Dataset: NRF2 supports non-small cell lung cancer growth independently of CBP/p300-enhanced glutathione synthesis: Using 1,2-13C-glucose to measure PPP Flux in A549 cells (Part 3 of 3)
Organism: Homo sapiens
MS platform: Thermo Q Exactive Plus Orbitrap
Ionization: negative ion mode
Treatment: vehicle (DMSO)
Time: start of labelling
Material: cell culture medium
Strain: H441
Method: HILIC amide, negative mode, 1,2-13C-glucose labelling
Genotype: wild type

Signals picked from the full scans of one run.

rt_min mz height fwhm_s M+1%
6.39 94.979 9.9e5 6 -
6.39 135.944 5.2e5 3 -
6.39 125.899 2.1e5 3 -
6.39 154.938 8.2e4 5 -
6.39 216.899 6.0e4 6 -
6.39 217.012 1.1e5 2 -
6.39 142.016 8.5e4 7 -
6.40 146.907 7.8e4 11 -
6.40 135.944 5.1e5 2 5
6.40 169.876 1.1e5 20 -
6.42 217.010 1.1e5 2 -
6.42 76.969 8.1e4 3 -
6.43 282.545 7.6e4 5 -
6.43 217.106 6.2e4 6 -
6.43 155.063 8.5e4 5 -
6.44 125.899 1.9e5 5 -
6.45 116.923 5.7e4 3 -
6.47 248.989 7.2e4 5 -
6.48 94.979 1.0e6 1 -
6.49 377.731 8.0e4 6 -
6.49 123.901 5.5e5 64 -
6.49 61.971 2.4e5 4 -
6.49 216.900 6.0e4 7 -
6.49 125.899 1.8e5 3 -
6.49 159.029 5.8e4 13 -
6.50 136.990 4.6e5 57 -
6.50 248.960 5.7e4 10 -
6.50 137.026 7.5e4 6 -
6.50 314.980 6.5e4 4 -
6.51 199.097 7.7e4 4 -
6.52 94.979 1.0e6 2 -
6.52 135.944 5.1e5 6 -
6.52 164.011 2.1e5 44 -
6.52 217.013 6.2e4 2 -
6.52 124.039 5.8e4 7 -
6.52 511.091 5.7e4 10 -
6.53 384.389 8.9e4 4 -
6.53 120.021 8.8e4 12 -
6.53 155.063 8.8e4 6 -
6.53 217.106 6.5e4 6 -
6.53 243.368 6.0e4 9 -
6.53 173.031 5.7e4 6 -
6.54 248.960 5.7e4 3 -
6.54 125.899 1.7e5 2 -
6.54 183.102 5.8e4 12 -
6.55 99.924 1.0e5 11 -
6.56 94.979 1.1e6 5 -
6.56 388.562 6.2e4 2 -
6.56 125.899 2.0e5 2 -
6.56 60.019 2.0e5 4 -
6.57 76.969 9.5e4 16 -
6.57 393.905 5.7e4 17 -
6.59 135.944 5.3e5 5 -
6.59 217.011 1.2e5 7 -
6.59 154.938 9.1e4 5 -
6.60 116.933 3.6e5 4 -
6.60 134.046 2.7e5 21 -
6.60 125.899 1.9e5 2 -
6.60 115.002 2.4e5 98 -
6.60 217.106 7.0e4 4 -
6.61 137.026 8.0e4 7 -
6.62 383.317 9.9e4 6 -
6.62 155.007 9.0e4 3 -
6.62 94.979 1.0e6 1 -
6.62 154.995 8.5e4 2 -
6.63 155.063 9.2e4 5 -
6.63 165.021 5.9e4 7 -
6.63 125.899 1.9e5 5 -
6.64 94.979 1.0e6 1 -
6.64 135.944 5.4e5 2 -
6.64 377.396 1.6e5 1 -
6.65 173.081 6.2e4 13 -
6.65 172.883 5.7e4 15 -
6.66 155.008 7.8e4 3 -
6.67 155.007 9.6e4 7 -
6.67 154.938 8.8e4 4 -
6.68 96.968 1.2e6 3 -
6.68 78.958 2.3e5 24 -
6.68 377.731 5.9e4 2 -
6.69 217.106 6.0e4 6 -
6.69 217.011 1.1e5 4 -
6.70 125.899 1.8e5 4 -
6.70 137.026 6.7e4 4 -
6.70 155.063 9.3e4 6 -
6.73 155.107 6.3e4 16 -
6.74 137.026 8.7e4 2 -
6.76 125.899 1.6e5 3 -
6.77 155.007 8.5e4 3 -
6.77 94.979 1.1e6 9 4
6.77 203.103 5.7e4 10 -
6.77 216.899 5.7e4 8 -
6.79 125.899 1.5e5 1 -
6.80 155.007 9.7e4 6 -
6.80 282.545 5.9e4 2 -
6.81 116.933 3.8e5 12 -
6.81 496.161 6.1e4 3 -
6.81 136.990 4.3e5 2 -
6.82 217.012 1.3e5 3 -
6.82 217.106 5.7e4 9 -
6.82 76.969 1.2e5 9 -
